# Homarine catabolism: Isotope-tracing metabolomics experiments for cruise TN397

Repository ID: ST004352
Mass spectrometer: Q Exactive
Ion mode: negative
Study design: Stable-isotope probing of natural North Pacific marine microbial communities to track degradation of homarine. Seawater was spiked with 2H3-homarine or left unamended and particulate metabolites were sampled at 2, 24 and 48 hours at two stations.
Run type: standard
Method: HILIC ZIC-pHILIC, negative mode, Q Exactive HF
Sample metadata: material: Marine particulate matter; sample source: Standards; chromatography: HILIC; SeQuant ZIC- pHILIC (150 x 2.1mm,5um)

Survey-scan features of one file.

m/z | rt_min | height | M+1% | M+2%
117.0911 | 11.09 | 8.1e4 | - | -
228.0698 | 11.13 | 5.5e4 | - | -
257.0339 | 11.15 | 1.7e5 | - | -
61.0099 | 11.15 | 4.9e4 | - | -
140.9577 | 11.17 | 1.2e5 | - | -
150.9373 | 11.17 | 4.4e4 | - | -
144.9746 | 11.17 | 4.1e4 | - | -
138.9520 | 11.18 | 1.1e5 | - | -
93.0003 | 11.18 | 4.6e4 | - | -
139.9599 | 11.20 | 5.0e5 | - | -
130.0401 | 11.20 | 2.7e5 | - | -
171.9322 | 11.20 | 1.4e5 | - | -
61.0273 | 11.20 | 9.9e4 | - | -
210.0784 | 11.20 | 7.1e4 | - | -
122.0349 | 11.21 | 2.5e5 | - | -
280.9290 | 11.21 | 1.2e5 | - | -
135.0555 | 11.21 | 7.4e4 | - | -
158.0465 | 11.21 | 7.1e4 | - | -
79.9562 | 11.23 | 1.2e5 | - | -
174.9542 | 11.23 | 5.8e4 | - | -
337.9065 | 11.23 | 4.5e4 | - | -
157.0115 | 11.23 | 4.3e4 | - | -
160.0622 | 11.24 | 6.0e4 | - | -
232.9247 | 11.24 | 4.6e4 | - | -
134.9597 | 11.27 | 1.8e5 | - | -
80.0107 | 11.27 | 5.3e4 | - | -
61.0359 | 11.29 | 7.7e4 | - | -
140.9647 | 11.30 | 1.0e5 | - | -
99.0077 | 11.30 | 4.8e4 | - | -
169.0976 | 11.33 | 5.0e4 | - | -
112.0142 | 11.35 | 5.9e4 | - | -
93.0196 | 11.37 | 6.8e4 | - | -
156.9426 | 11.37 | 4.4e4 | - | -
210.0592 | 11.38 | 1.1e5 | - | -
235.0310 | 11.38 | 7.5e4 | - | -
68.0243 | 11.38 | 5.4e4 | - | -
167.0570 | 11.38 | 4.2e4 | - | -
150.0300 | 11.40 | 4.9e4 | - | -
226.9565 | 11.41 | 4.7e4 | - | -
118.0499 | 11.43 | 2.2e5 | - | -
